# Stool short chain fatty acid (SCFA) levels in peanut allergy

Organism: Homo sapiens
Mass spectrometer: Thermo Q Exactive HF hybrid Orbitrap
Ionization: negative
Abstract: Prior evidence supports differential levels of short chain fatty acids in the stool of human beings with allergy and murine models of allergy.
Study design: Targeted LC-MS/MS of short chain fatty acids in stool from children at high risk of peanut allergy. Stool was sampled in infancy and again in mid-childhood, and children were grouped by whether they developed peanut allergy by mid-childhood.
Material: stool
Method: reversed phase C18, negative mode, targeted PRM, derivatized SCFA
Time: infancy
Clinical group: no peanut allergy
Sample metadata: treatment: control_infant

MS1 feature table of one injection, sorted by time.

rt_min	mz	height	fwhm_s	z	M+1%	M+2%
5.41	319.8880	7.2e3	23	-	-	-
5.41	253.8270	6.4e3	15	-	-	-
5.41	182.8962	5.9e3	21	-	-	-
5.42	170.8702	7.8e3	9	-	-	-
5.42	161.9129	7.4e3	7	-	-	-
5.43	223.0472	5.7e3	2	-	-	-
5.43	187.0971	5.6e3	2	-	-	-
5.43	294.1101	1.5e4	3	-	-	-
5.43	340.1154	1.0e4	2	-	-	-
5.43	326.9040	8.0e3	50	-	-	-
5.43	281.0258	7.3e3	27	-	-	-
5.43	195.0020	6.4e3	17	-	-	-
5.43	229.9011	6.0e3	17	-	-	-
5.44	327.8598	6.1e3	9	-	-	-
5.44	200.9192	7.8e3	13	-	-	-
5.44	186.9335	7.4e3	8	-	-	-
5.44	263.0789	6.6e3	2	-	-	-
5.45	248.9189	5.9e3	12	-	-	-
5.45	265.9510	7.7e3	11	-	-	-
5.46	353.8572	1.0e4	8	-	-	-
5.46	259.8974	6.2e3	10	-	-	-
5.46	207.8780	1.3e4	16	-	-	-
5.46	194.9055	6.9e3	15	-	-	-
5.46	227.9014	6.2e3	13	-	-	-
5.47	292.0556	2.2e4	3	-	-	-
5.47	368.9907	1.3e4	3	-	-	-
5.47	269.0058	6.6e3	8	-	-	-
5.47	193.8152	6.1e3	5	-	-	-
5.47	359.8532	5.6e3	3	-	-	-
5.47	174.9976	7.1e3	3	-	-	-
5.47	372.9039	6.8e3	8	-	-	-
5.47	342.0040	6.4e3	3	-	-	-
5.47	169.0498	5.9e3	5	-	-	-
5.48	287.0638	2.2e4	3	-	-	-
5.48	173.9440	7.5e3	8	-	-	-
5.48	182.9768	6.1e3	6	-	-	-
5.48	301.0062	1.2e4	3	-	-	-
5.48	320.9588	9.1e3	3	-	-	-
5.48	235.8520	8.1e3	3	-	-	-
5.48	322.9566	6.3e3	3	-	-	-
5.49	262.0418	1.0e4	3	-	-	-
5.49	207.0119	9.5e3	4	-	-	-
5.49	225.0647	7.7e3	2	-	-	-
5.49	182.9881	6.7e3	30	-	-	-
5.49	180.9230	9.8e3	7	-	-	-
5.49	349.0134	5.9e3	10	-	-	-
5.49	355.8941	5.6e3	4	-	-	-
5.49	304.9067	1.6e4	9	-	-	-
5.49	174.9145	9.5e3	43	-	-	-
5.49	202.9971	8.4e3	35	-	-	-
5.49	362.9415	6.3e3	13	-	-	-
5.49	287.0889	5.6e3	10	-	-	-
5.50	174.9976	7.1e3	1	-	-	-
5.50	257.8568	6.1e3	3	-	-	-
5.50	324.9644	6.2e3	6	-	-	-
5.51	279.9670	6.9e3	4	-	-	-
5.51	227.9127	7.1e3	14	-	-	-
5.51	228.9028	5.7e3	2	-	-	-
5.52	204.9367	6.1e3	9	-	-	-
5.52	208.8398	6.6e3	6	-	-	-
5.52	243.9264	5.8e3	4	-	-	-
5.52	154.8977	5.6e3	4	-	-	-
5.53	278.9302	2.5e4	8	-	-	-
5.53	173.0814	1.7e4	9	-	-	-
5.53	306.9037	1.2e4	9	-	-	-
5.53	207.9853	9.4e3	7	-	-	-
5.53	314.9357	7.6e3	9	-	-	-
5.53	392.9521	6.2e3	5	-	-	-
5.53	174.9970	6.8e3	3	-	-	-
5.53	185.0814	6.5e3	6	-	-	-
5.53	191.9314	5.6e3	1	-	-	-
5.54	248.0292	1.9e4	7	-	-	-
5.54	225.0619	7.4e3	39	-	-	-
5.54	200.9329	7.0e3	3	-	-	-
5.54	217.0213	5.8e3	7	-	-	-
5.54	191.0192	7.2e3	2	-	-	-
5.54	315.8338	6.4e3	4	-	-	-
5.54	228.9939	6.1e3	3	-	-	-
5.54	217.0128	6.0e3	9	-	-	-
5.54	193.8152	5.6e3	2	-	-	-
5.54	218.0150	2.6e4	8	-	-	-
5.54	178.0253	9.7e3	8	-	-	-
5.54	235.8508	9.1e3	23	-	-	-
5.54	164.8354	6.7e3	8	-	-	-
5.55	181.0380	2.1e4	6	-	-	-
5.55	182.0452	1.3e4	9	-	-	-
5.55	174.9969	7.4e3	6	-	-	-
5.55	187.0383	7.0e3	21	-	-	-
5.55	210.9833	6.2e3	4	-	-	-
5.55	169.0500	5.8e3	2	-	-	-
5.55	280.9276	6.7e3	6	-	-	-
5.55	369.9061	5.6e3	5	-	-	-
5.55	392.8469	5.6e3	5	-	-	-
5.56	254.8922	9.2e3	13	-	-	-
5.56	306.0711	7.5e3	2	-	-	-
5.56	271.0214	6.1e3	3	-	-	-
5.56	185.0273	6.6e3	16	-	-	-
5.57	277.9402	6.9e3	5	-	-	-
5.57	291.0076	6.9e3	2	-	-	-
5.57	254.0630	8.1e3	3	-	-	-
5.57	322.0548	7.2e3	3	-	-	-
5.57	291.8749	6.6e3	8	-	-	-
5.57	182.9881	5.8e3	3	-	-	-
5.57	315.0588	2.2e4	4	1	23	-
5.57	233.0044	7.8e3	30	-	-	-
5.57	348.8597	7.7e3	4	-	-	-
5.57	258.8190	6.7e3	3	-	-	-
5.57	404.0031	6.4e3	3	-	-	-
5.57	289.0430	6.3e3	3	-	-	-
5.58	391.9811	2.7e4	4	-	-	-
5.58	236.7590	1.8e4	7	-	-	-
5.58	274.0605	1.5e4	4	-	-	-
5.58	350.9800	1.4e4	4	-	-	-
5.58	464.9730	1.3e4	4	-	-	-
5.58	456.0256	1.0e4	4	-	-	-
5.58	200.9978	9.1e3	56	-	-	-
5.58	380.9912	7.0e3	3	-	-	-
5.58	159.8861	6.7e3	7	-	-	-
5.58	440.9959	6.4e3	3	-	-	-
5.58	321.0477	6.0e3	2	-	-	-
5.58	357.8579	5.9e3	2	-	-	-
5.58	235.9912	2.9e4	11	-	-	-
5.58	290.0368	1.6e4	4	-	-	-
5.58	301.0793	1.3e4	4	-	-	-
5.58	207.9843	1.2e4	6	-	-	-
5.58	180.9229	9.9e3	5	-	-	-
5.58	235.8518	8.9e3	2	-	-	-
5.58	353.8568	8.9e3	6	-	-	-
5.58	236.0677	8.4e3	4	-	-	-
5.58	450.0088	7.5e3	3	-	-	-
5.58	336.0246	7.2e3	4	-	-	-
5.58	379.0723	7.0e3	2	-	-	-
5.58	422.9338	6.9e3	2	-	-	-
5.58	336.0156	6.5e3	3	-	-	-
5.58	177.8649	6.1e3	7	-	-	-
5.58	246.9366	5.7e3	5	-	-	-
5.59	350.0398	2.3e4	4	-	-	-
5.59	337.0407	2.1e4	4	-	-	-
5.59	399.9938	1.5e4	5	-	-	-
5.59	372.0125	1.4e4	5	-	-	-
5.59	378.0092	1.3e4	3	-	-	-
5.59	492.9738	1.2e4	5	-	-	-
5.59	486.9551	1.2e4	5	-	-	-
5.59	412.9049	1.0e4	3	-	-	-
5.59	152.0457	8.7e3	2	-	-	-
5.59	349.9939	8.2e3	3	-	-	-
5.59	372.0219	8.1e3	3	-	-	-
5.59	256.8896	8.0e3	4	-	-	-
5.59	358.9826	6.6e3	3	-	-	-
5.59	263.8557	6.5e3	12	-	-	-
5.59	410.0200	5.9e3	4	-	-	-
5.59	418.9677	2.9e4	4	-	-	-
5.59	352.9882	1.2e4	4	-	-	-
5.59	207.0084	7.7e3	34	-	-	-
5.59	233.8562	7.5e3	11	-	-	-
5.59	248.9002	7.3e3	3	-	-	-
5.59	401.9893	6.3e3	3	-	-	-
5.59	489.0152	5.8e3	3	-	-	-
5.59	253.8268	5.7e3	3	-	-	-
5.59	408.9388	5.6e3	3	-	-	-
5.60	208.0725	1.5e4	5	-	-	-
5.60	432.9624	1.3e4	4	-	-	-
5.60	365.1139	1.2e4	2	-	-	-
5.60	366.0434	9.6e3	5	-	-	-
5.60	195.9248	6.8e3	5	-	-	-
5.60	414.9020	6.8e3	1	-	-	-
5.61	170.9435	3.0e4	2	-	-	-
5.61	269.9147	7.8e3	5	-	-	-
5.61	392.1332	6.3e3	2	-	-	-
5.61	315.8337	6.0e3	4	-	-	-
5.61	273.9235	6.1e3	3	-	-	-
5.61	218.8666	5.6e3	6	-	-	-
5.61	308.9984	8.7e3	10	-	-	-
5.61	219.9231	7.1e3	7	-	-	-
5.62	180.9229	1.0e4	4	-	-	-
5.62	327.8597	5.9e3	2	-	-	-
5.62	283.9544	8.1e3	6	-	-	-
5.62	199.0020	6.2e3	4	-	-	-
5.62	248.9191	5.8e3	3	-	-	-
5.62	173.9440	5.6e3	5	-	-	-
5.63	353.8571	6.6e3	2	-	-	-
5.63	240.8708	6.0e3	2	-	-	-
5.63	372.9042	5.8e3	3	-	-	-
5.63	206.0568	2.6e4	14	-	-	-
5.63	304.9142	1.4e4	6	-	-	-
5.63	291.0078	7.8e3	5	-	-	-
5.63	237.8976	7.2e3	5	-	-	-
5.63	194.8553	6.6e3	5	-	-	-
5.64	346.1162	6.2e3	2	-	-	-
5.64	200.9192	6.0e3	4	-	-	-
5.65	216.9370	8.4e3	5	-	-	-
5.65	333.8984	8.1e3	5	-	-	-
5.65	216.8691	6.5e3	4	-	-	-
5.65	362.9415	5.9e3	3	-	-	-
5.65	397.8264	5.9e3	2	-	-	-
5.65	213.8874	5.7e3	3	-	-	-
5.65	197.0266	2.3e4	2	-	-	-
5.65	232.9148	2.2e4	4	-	-	-
5.65	269.9263	8.5e3	4	-	-	-
5.65	187.0383	7.5e3	4	-	-	-
5.65	250.9951	6.0e3	2	-	-	-
5.65	191.9314	5.9e3	2	-	-	-
5.65	345.8647	5.8e3	2	-	-	-
5.65	355.8941	5.7e3	2	-	-	-
5.66	229.9372	7.7e3	6	-	-	-
5.66	242.0800	5.7e3	2	-	-	-
5.66	273.0635	1.3e4	2	-	-	-
5.67	237.9076	8.9e3	7	-	-	-
5.67	287.0889	5.6e3	3	-	-	-
5.67	197.1224	1.1e4	1	-	-	-
5.67	326.9040	6.9e3	4	-	-	-
5.67	158.0815	7.6e3	5	-	-	-
5.67	429.8602	7.3e3	4	-	-	-
5.67	192.9928	6.3e3	4	-	-	-
5.68	162.9816	3.1e4	1	-	-	-
5.68	231.0087	8.5e3	4	-	-	-
5.68	240.9028	8.4e3	5	-	-	-
5.68	257.9192	8.0e3	6	-	-	-
5.68	210.9832	6.2e3	5	-	-	-
5.68	363.8700	6.1e3	3	-	-	-
5.68	273.0008	5.6e3	4	-	-	-
5.68	166.9072	8.4e3	17	-	-	-
5.68	228.9940	7.6e3	3	-	-	-
5.68	236.8779	7.4e3	7	-	-	-
5.68	161.9022	6.8e3	7	-	-	-
5.69	254.0784	1.7e4	3	-	-	-
5.69	272.8992	9.9e3	40	-	-	-
5.69	216.9928	7.8e3	2	-	-	-
5.69	154.9897	7.7e3	4	-	-	-
5.69	181.0088	7.5e3	6	-	-	-
5.69	152.9776	6.8e3	9	-	-	-
5.69	186.9819	6.2e3	8	-	-	-
5.69	305.9940	9.7e3	2	-	-	-
5.69	234.9294	7.6e3	14	-	-	-
5.69	175.8868	6.8e3	3	-	-	-
5.70	235.9902	3.1e4	15	-	-	-
5.70	162.9981	1.4e4	19	-	-	-
5.70	302.9913	1.0e4	10	-	-	-
5.70	271.0215	9.8e3	4	-	-	-
5.70	249.9641	8.7e3	14	-	-	-
5.70	173.0026	7.4e3	2	-	-	-
5.70	184.8968	1.1e4	4	-	-	-
5.70	180.8126	9.0e3	2	-	-	-
5.71	150.9461	1.2e4	10	-	-	-
5.71	334.9978	8.2e3	5	-	-	-
5.71	178.8149	2.9e4	20	-	-	-
5.71	477.9742	1.0e4	2	-	-	-
5.71	150.9337	9.5e3	2	-	-	-
5.71	349.0133	9.4e3	9	-	-	-
5.71	292.9093	7.0e3	7	-	-	-
5.72	235.0567	2.3e4	2	-	-	-
5.72	236.0468	1.6e4	4	-	-	-
5.72	429.1211	3.0e4	5	-	-	-
5.72	317.0069	1.3e4	6	-	-	-
5.73	296.9725	2.9e4	5	-	-	-
5.73	153.0630	2.4e4	5	-	-	-
5.73	285.0925	2.1e4	4	-	-	-
5.73	178.0612	1.7e4	4	-	-	-
5.73	265.0945	1.6e4	3	-	-	-
5.73	399.9576	1.4e4	5	-	-	-
5.73	254.9172	1.1e4	5	-	-	-
5.73	174.9290	1.0e4	4	-	-	-
5.73	300.9968	3.0e4	6	-	-	-
5.73	293.9539	2.6e4	5	-	-	-
5.73	203.3273	2.4e4	3	-	-	-
5.73	446.9067	1.9e4	6	-	-	-
5.73	282.0735	1.8e4	5	-	-	-
5.73	187.0065	1.6e4	8	-	-	-
5.73	222.9835	1.5e4	4	-	-	-
5.73	159.9812	1.5e4	4	-	-	-
5.73	155.8734	1.3e4	3	-	-	-
5.73	236.9993	2.6e4	5	-	-	-
5.73	206.9883	2.5e4	4	-	-	-
5.73	200.1660	2.2e4	2	-	-	-
5.73	308.9982	2.0e4	1	-	-	-
5.73	269.0058	1.9e4	5	-	-	-
5.73	228.9086	1.7e4	3	-	-	-
5.73	309.0537	1.5e4	3	-	-	-
5.73	237.0538	1.2e4	1	-	-	-
5.73	174.9968	1.1e4	16	-	-	-
5.73	289.0120	9.9e3	4	-	-	-
5.74	300.9769	3.0e4	5	-	-	-
5.74	297.9780	2.3e4	4	-	-	-
5.74	333.9671	1.7e4	5	-	-	-
5.75	176.0459	3.1e4	4	-	-	-
5.75	449.0484	2.9e4	4	-	-	-
5.75	284.0892	2.8e4	5	-	-	-
5.75	433.1335	2.3e4	4	-	-	-
5.75	288.9727	1.8e4	6	-	-	-
5.75	186.9291	1.4e4	18	-	-	-
5.75	285.9538	2.4e4	3	-	-	-
5.75	254.9899	2.0e4	5	-	-	-
5.75	330.9483	2.0e4	4	-	-	-
5.75	150.0189	1.9e4	3	-	-	-
5.75	216.0129	1.8e4	5	-	-	-
5.75	181.0804	1.8e4	6	-	-	-
5.75	194.7762	1.6e4	3	-	-	-
5.75	196.3430	1.6e4	2	-	-	-
5.75	446.0296	1.4e4	3	-	-	-
5.76	231.0309	3.0e4	5	-	-	-
5.76	176.8168	2.6e4	13	-	-	-
5.76	390.1257	2.3e4	4	-	-	-
5.76	360.1320	2.3e4	3	-	-	-
5.76	294.9703	2.2e4	7	-	-	-
5.76	171.0657	1.9e4	7	-	-	-
5.76	233.0278	1.7e4	4	-	-	-
5.76	443.8660	1.4e4	4	-	-	-
5.76	428.0991	1.3e4	3	-	-	-
5.76	444.0342	3.1e4	5	-	-	-
5.76	193.0492	3.0e4	5	-	-	-
5.76	301.9847	1.6e4	6	-	-	-
5.76	431.1180	1.5e4	4	-	-	-
5.76	302.9752	1.5e4	6	-	-	-
5.76	399.9204	1.3e4	5	-	-	-
5.76	173.0025	1.3e4	4	-	-	-
5.76	182.9881	1.3e4	1	-	-	-
5.77	271.0136	2.8e4	3	-	-	-
5.77	191.1073	1.8e4	2	-	-	-
5.77	312.9088	9.0e3	3	-	-	-
5.78	294.9432	2.7e4	7	-	-	-
5.78	190.9471	2.7e4	8	-	-	-
5.78	330.0948	1.9e4	3	-	-	-
5.78	427.0959	1.9e4	4	-	-	-
5.78	182.6501	1.2e4	4	-	-	-
5.78	372.0629	1.2e4	4	-	-	-
5.78	174.9982	1.0e4	3	-	-	-
5.78	188.2239	2.0e4	3	-	-	-
5.78	396.8917	1.6e4	6	-	-	-
5.78	293.9492	1.4e4	5	-	-	-
5.78	339.9832	1.4e4	2	-	-	-
5.78	286.9965	1.2e4	2	-	-	-
5.79	433.8719	1.2e4	12	-	-	-
5.79	454.2581	2.8e4	3	-	-	-
5.79	307.8753	1.9e4	27	-	-	-
5.79	171.9311	1.1e4	17	-	-	-
5.79	429.8603	7.3e3	2	-	-	-
5.79	220.0615	2.9e4	3	-	-	-
5.79	294.9861	1.4e4	3	-	-	-
5.79	172.9291	1.4e4	3	-	-	-
5.79	275.9065	1.4e4	21	-	-	-
5.79	325.9016	1.2e4	27	-	-	-
5.80	161.8933	2.2e4	5	-	-	-
5.80	236.7590	1.4e4	5	-	-	-
5.80	198.9223	1.3e4	7	-	-	-
5.80	174.9140	1.1e4	3	-	-	-
5.80	170.8702	9.7e3	7	-	-	-
5.80	407.9710	9.6e3	1	-	-	-
5.80	160.1582	8.8e3	3	-	-	-
5.80	292.9093	7.9e3	12	-	-	-
5.80	266.0674	1.8e4	2	-	-	-
5.80	291.8654	1.4e4	5	-	-	-
5.80	251.8223	1.2e4	18	-	-	-
5.80	179.8414	9.2e3	15	-	-	-
5.80	150.9980	8.6e3	3	-	-	-
5.81	247.9239	1.6e4	76	-	-	-
5.81	250.1451	1.4e4	37	-	-	-
5.81	209.9197	1.0e4	3	-	-	-
5.81	296.0891	7.1e3	2	-	-	-
5.81	410.8131	1.0e4	4	-	-	-
5.81	321.9120	8.3e3	64	-	-	-
5.81	181.0111	5.8e3	2	-	-	-
5.82	256.8466	1.1e4	22	-	-	-
5.82	218.9633	9.5e3	25	-	-	-
5.82	212.9106	8.8e3	20	-	-	-
5.82	161.8492	8.3e3	17	-	-	-
5.82	235.8510	7.8e3	64	-	-	-
5.82	257.9192	7.5e3	11	-	-	-
5.82	165.0186	1.7e4	60	-	-	-
5.82	221.9027	1.0e4	31	-	-	-
5.82	440.1107	9.7e3	2	-	-	-
5.82	277.0945	8.7e3	2	-	-	-
5.82	176.9516	8.6e3	12	-	-	-
5.82	353.8568	8.5e3	14	-	-	-
5.82	191.1078	7.5e3	1	-	-	-
5.82	273.8849	7.4e3	2	-	-	-
5.82	326.9041	7.0e3	56	-	-	-
5.83	165.0550	3.0e4	3	-	-	-
5.83	207.9851	1.0e4	2	-	-	-
5.83	187.8938	8.1e3	7	-	-	-
5.83	197.9398	7.6e3	50	-	-	-
5.83	333.9299	7.1e3	2	-	-	-
5.83	319.8101	6.5e3	3	-	-	-
5.83	223.8479	5.8e3	2	-	-	-
5.83	211.0610	2.1e4	3	-	-	-
5.83	207.9833	1.2e4	6	-	-	-
5.83	170.9849	8.6e3	45	-	-	-
5.83	155.9307	8.1e3	65	-	-	-
5.83	196.8945	7.3e3	13	-	-	-
5.83	179.0345	7.1e3	1	-	-	-
5.83	168.9804	6.3e3	33	-	-	-
5.83	174.8283	5.8e3	8	-	-	-
5.83	235.9916	2.8e4	2	-	-	-
5.83	229.8743	1.4e4	67	-	-	-
5.83	191.9315	7.7e3	3	-	-	-
5.83	235.8522	7.1e3	3	-	-	-
5.83	420.8603	7.1e3	27	-	-	-
5.83	161.9022	5.6e3	10	-	-	-
5.84	206.8399	1.1e4	7	-	-	-
5.84	321.9040	1.0e4	48	-	-	-
5.84	227.9982	7.4e3	50	-	-	-
